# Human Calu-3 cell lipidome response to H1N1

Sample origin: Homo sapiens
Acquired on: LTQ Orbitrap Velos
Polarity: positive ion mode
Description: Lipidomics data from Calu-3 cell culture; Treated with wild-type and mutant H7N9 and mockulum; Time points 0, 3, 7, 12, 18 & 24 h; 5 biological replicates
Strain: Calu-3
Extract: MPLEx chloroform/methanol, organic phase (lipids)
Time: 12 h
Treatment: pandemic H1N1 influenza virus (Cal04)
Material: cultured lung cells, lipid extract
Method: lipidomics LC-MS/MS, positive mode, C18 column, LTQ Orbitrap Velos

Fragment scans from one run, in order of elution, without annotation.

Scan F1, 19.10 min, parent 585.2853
major: [97.0761]
moderate: [499.2120]
minor: [356.2055	140.0000	357.2111	202.0363	133.0856	174.0417	90.0370	518.4235	287.2082	283.2610	256.0858	288.2027	263.9415]

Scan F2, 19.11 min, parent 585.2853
major: [567.4244	356.3051]
moderate: [568.4799	357.3286	566.6590	549.2416	527.3215	555.2940	524.7577]
minor: [550.2616	541.5140	525.3914	522.2238	544.6421	497.1893	483.4311	385.1201	511.3947	539.3593	540.7100	509.2645	547.4405	523.4070	529.0361	487.2203	195.1706	397.2399	577.0565	563.2230	283.3363	500.1082	445.2740	552.1331	499.3284	492.4484	368.3158]

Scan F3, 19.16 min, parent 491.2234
major: [491.2204	435.1594	379.0967]
moderate: [378.0948	323.0348	322.0322	147.0202	434.1554	321.0287]
minor: [377.0869	184.0730	117.0108	165.0324	381.9961	132.8337	408.3246	212.9874	128.8838	273.7639	249.7243	115.8793]

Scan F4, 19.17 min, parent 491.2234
major: [435.1808	434.2280]
moderate: [472.7374	475.1586	379.1254]
minor: [431.4018	433.2613	378.0995	473.4972	468.8859	403.2258	444.5367	389.2350	452.8839	323.1961	447.3017	347.1137]

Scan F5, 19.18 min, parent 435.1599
major: [379.1002	322.9167	435.1558]
moderate: [320.9202	324.9106	378.1036	337.2823	281.1518]
minor: [322.1030	417.3927	228.9825	210.9196	335.1911	246.9514	279.0842	208.8966	377.1002	217.1059	280.1786	273.2577	222.9318	212.9476	245.0089	215.2022	375.1669]

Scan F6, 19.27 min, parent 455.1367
major: [437.3799	446.8509]
moderate: [213.0751	375.3089	436.4464	419.4212	397.3481	157.0640	438.4658	395.3258	414.7457	393.7717	411.1181	339.2774	413.2013	369.8099	412.3049	199.0392]
minor: [227.1696	341.2024	315.3087	185.1665	409.3406	381.2671	171.0571	379.3257	225.2425	343.2383	125.1393	192.1344	235.2915	394.6686	348.8723	359.2795	422.4485	219.2764]

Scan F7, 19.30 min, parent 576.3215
major: [433.1575	559.3495	558.6607]
moderate: [531.2577	184.0920	557.7335	540.1788	516.0804	489.1518	546.2667	517.0839	532.6191	567.6371	491.0556]
minor: [513.2648	413.2809	541.3298	519.9237	530.3845	518.4944	434.1498	548.1561	535.1591	429.3173	446.7731	411.3163	391.3284	528.1141	427.2089	414.2274	207.0740	471.3037	339.3248	383.2149	470.3595	523.2904]

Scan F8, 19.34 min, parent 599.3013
major: [580.8492	541.2120]
moderate: [589.9145	497.0612	474.1385	441.3903	553.4082	581.5069	583.5153	562.7998	484.1121	453.3392	487.2221	451.2878	540.1200	514.9882	509.6119	543.0226	467.4163	573.0612	426.6798	576.4581	569.4180	134.9445	305.0018	214.0889	221.0130	582.2015	465.3148	403.2321	501.0813	510.3327]
minor: [373.7670	517.0335	552.2350	537.0255]

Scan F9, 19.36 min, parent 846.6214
major: [661.7071]
moderate: [828.5934	759.5571	748.6631	660.9165	564.2471]
minor: [816.9426	586.6186	562.2402	505.1772	605.6836	769.3595	556.9284	791.1604	818.5692	812.6101	369.1154	504.0178	761.3230	582.3114	643.4851	639.6782	728.8417	747.2950	842.8259	780.3938	843.9694	649.8860	817.6782	702.4882	609.5239	554.3188	706.3954	803.2445	764.1859	478.3049]

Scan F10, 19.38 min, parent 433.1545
major: [377.0671]
moderate: [335.1369	320.9735]
minor: [279.0404	271.2291	322.8893	215.0717]

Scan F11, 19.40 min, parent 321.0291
major: [146.9161	240.9985]
moderate: [254.9887	223.1167]
minor: [174.9692	238.9792	165.0228	302.9710	161.0804]

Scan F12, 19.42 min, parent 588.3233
major: [433.1427]
moderate: [260.9617]
minor: [570.5167	425.2999	426.3399	571.3730	261.9534	532.2064	489.3181	569.5118	503.2723	553.3829	483.2097	327.3718	528.1035	530.0457	328.3559]

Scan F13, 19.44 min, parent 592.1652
major: [551.1337]
moderate: [536.1088]
minor: [574.4468	495.0945	573.6227	575.4484	532.1228]

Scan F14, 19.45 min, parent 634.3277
major: [184.0730]
moderate: [128.1069	133.0858	247.2050	146.1174	291.2319]
minor: [95.0856	170.1173	121.0647	496.0796	124.9999	135.1163	526.3723	121.1006	165.0911	495.0735	109.1015	577.8674	127.8651	517.9444	546.1586	216.1509	183.2120	288.7124	183.1817	97.8777	422.8638	102.1395	113.9225]

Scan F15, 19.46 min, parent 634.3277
major: [617.3422	574.0602	615.9686	265.1623]
moderate: [266.2748	577.9924	295.3149	575.4187	560.4885	605.1457	184.1541	590.1340	170.0225	480.3887	556.0160	557.9149	576.5247	616.6348	530.3796	183.1233	416.3742	561.2923	424.2703	552.2697	618.0719	579.2236	632.1196	572.7144	452.2616	348.1873	350.3743]
minor: [207.0290	604.1991	522.9468	587.9778	529.5392]

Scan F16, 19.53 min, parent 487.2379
major: [235.1091	281.0701]
moderate: [487.2370	217.0987]
minor: [431.1743	151.0518	375.1712]

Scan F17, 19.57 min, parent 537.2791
major: [399.2075]
moderate: [295.1074	519.2311	193.0218	520.1090	313.1299	297.1225	417.1947	321.1243]
minor: [167.1005	309.1352	504.1307	217.0700	223.0828	311.1684	207.0825	219.1053	415.1266	282.1002	281.0514	479.0454]

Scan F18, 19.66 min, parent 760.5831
major: [743.6023	184.0049]
moderate: [547.3853	742.6077]
minor: [575.5002	606.6250	699.9244	505.1983	504.4678	329.2632	701.0751	702.3224	724.4508	655.5341	281.0331	285.2444	431.1881	309.2073	728.5731	283.0856	725.5830	441.2713	697.5294	744.6143	459.2855]

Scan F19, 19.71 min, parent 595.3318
major: [595.3316	577.3813	578.4272	537.2108]
moderate: [535.0881	519.3112	576.3720	536.1055	493.1353	586.2678	551.1802	559.0381	539.3291	510.3056	502.1194	554.2049]
minor: [586.9613	545.0228	521.4031	440.9459	552.1702	564.9863	457.4680	563.3319	339.3191	407.2632	559.8099	367.0897	488.1465	184.0504	496.7209	531.3723	518.4302	459.3287	341.1893	538.1504]

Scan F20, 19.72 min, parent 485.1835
major: [485.1825]
moderate: [104.1070]
minor: [105.1103	184.0729	106.1110	185.0763	186.0770]

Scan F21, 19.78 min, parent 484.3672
major: [484.3661	104.1070]
moderate: [105.1103	184.0729]
minor: [185.0769	106.1107	186.0779]

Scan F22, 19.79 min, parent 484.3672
major: [104.0672]
moderate: [105.1071	467.3999	466.4582	106.1417]
minor: [425.2447	465.3995	424.3167	475.8598	440.1749	426.2412	423.4706	411.7293	185.1156]

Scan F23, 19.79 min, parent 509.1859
major: [321.0286	509.1791]
moderate: [147.1168	117.0101	251.0466	147.0204]
minor: [307.1096	184.0731	175.0154	161.1322	165.0311	397.0605	453.1223	91.0543	133.1015]

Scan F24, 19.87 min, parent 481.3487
major: [481.3486]
moderate: [104.1071]
minor: [240.0994	184.0731	181.0260	105.1104	241.1028	124.9997	185.0767]

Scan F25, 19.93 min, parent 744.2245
major: [725.4681	717.3151	726.3411]
moderate: [684.3672	685.9518	184.0526	683.4286	641.3030	685.0632	712.7073	721.9618	443.4088	518.5789	642.2675	431.1659	645.6300	724.1982	735.8206	708.2712	669.2896	658.3518	372.8055	455.3141	657.3872	659.3870	643.6055	701.3060	502.2706	417.2089	579.2103	727.0770]
minor: [698.7355	415.2765	697.4564	662.3956	483.3659]

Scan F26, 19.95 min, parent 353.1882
major: [215.1757	297.0925	335.1851]
moderate: [83.0944	185.1767	159.1138	279.1375	127.1335	269.1905	205.1211]
minor: [187.0818	235.2198	227.1958	196.9904	323.1429	207.0902	211.1563	233.0025	223.0469	240.9749	344.0249	147.0186	322.2990	259.1753	265.1323	131.1323	138.9630	316.9068	336.2798	159.8472	157.1953	281.1624	215.9088	293.1620	311.1754	133.0251]

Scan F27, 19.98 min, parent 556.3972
major: [104.1070]
moderate: [556.3964	184.0730]

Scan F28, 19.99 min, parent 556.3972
major: [539.3604	538.2580	415.4000]
moderate: [497.3353	496.4327	520.2259	469.1669	547.9307	184.0525	371.2641	498.3793	513.2378	479.4151	512.2346]
minor: [451.3358	511.0733	482.2932	240.1807	514.1760	526.2736	471.2477	411.4180	467.9794	424.3949	518.3131	521.4586	440.3008	255.1254	524.5428	475.3738	221.2042	349.3583	499.2274	283.2462	399.2593	483.4559]

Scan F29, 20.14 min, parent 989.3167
major: [527.1526]
moderate: [526.1571	525.1320]
minor: [495.1644]

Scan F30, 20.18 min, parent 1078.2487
major: [616.0917]
moderate: [615.3149]
minor: [1060.5323	614.1711	1041.8440	584.1117]

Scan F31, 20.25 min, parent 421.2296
major: [365.1664]
moderate: [266.2840	267.2873]
minor: [309.1038]

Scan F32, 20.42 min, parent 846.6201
major: [661.5930]
moderate: [828.3765	829.5485	564.2158	748.4960]
minor: [684.3148	562.3923	639.7454	605.7195	759.8463	787.4727	786.4246	788.4850	579.8789	663.3923	730.4984	656.5310	775.2606	716.7367	792.3827	785.4617	590.2694	809.2960	517.0521	584.5303	475.3274	231.2410	770.8412	726.6566	548.2528	811.1017	743.1219	814.4800	628.4908	708.4468]

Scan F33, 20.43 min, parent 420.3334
major: [403.2332]
moderate: [171.0872	266.2133	402.1295]
minor: [365.0549	276.0946	360.2555	362.1949]

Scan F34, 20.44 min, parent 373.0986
major: [283.2627	284.2661]
moderate: [287.0063	357.0675]
minor: [285.0094	286.0084	187.0957	268.9980	111.0438]

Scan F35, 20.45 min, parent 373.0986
major: [283.2160]
minor: [357.1779	284.2584	187.1826]

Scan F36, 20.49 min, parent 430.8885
major: [320.8882]
moderate: [318.9177]
minor: [208.9011	311.2743	210.8803	413.2137	412.2433]

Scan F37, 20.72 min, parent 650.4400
major: [183.9816]
minor: [589.2675	608.5794	632.3307	591.2791	633.2698	547.4871	592.1506	589.9990	462.2912	607.3326	620.3697]

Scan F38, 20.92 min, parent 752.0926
major: [143.0701	115.0753]
moderate: [653.4910	184.0726	171.0651	654.4972]
minor: [327.1746	647.0441	125.0596	487.2274	345.1833	133.0855	611.3226	184.9962	113.0597	639.2442	104.1071	132.9330	538.7556	244.0717]

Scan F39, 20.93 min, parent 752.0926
major: [653.4822	735.1425]
moderate: [733.3076	734.2059	693.4064	708.4351	611.4000]
minor: [692.1969	589.2219	171.0849	721.6888	691.4878	678.7350	707.8170	695.4127	709.2987	434.2069	361.3825	628.8120	534.2477	379.1520	679.5957	654.3850	630.8557	533.0670	651.5869	666.3180	731.5326	694.5555	484.2716	453.1831	509.5157	635.6846	469.5301	671.2633	749.4657]

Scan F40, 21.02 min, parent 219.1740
major: [201.2115	145.1445	203.1940]
moderate: [173.1022	123.0046]
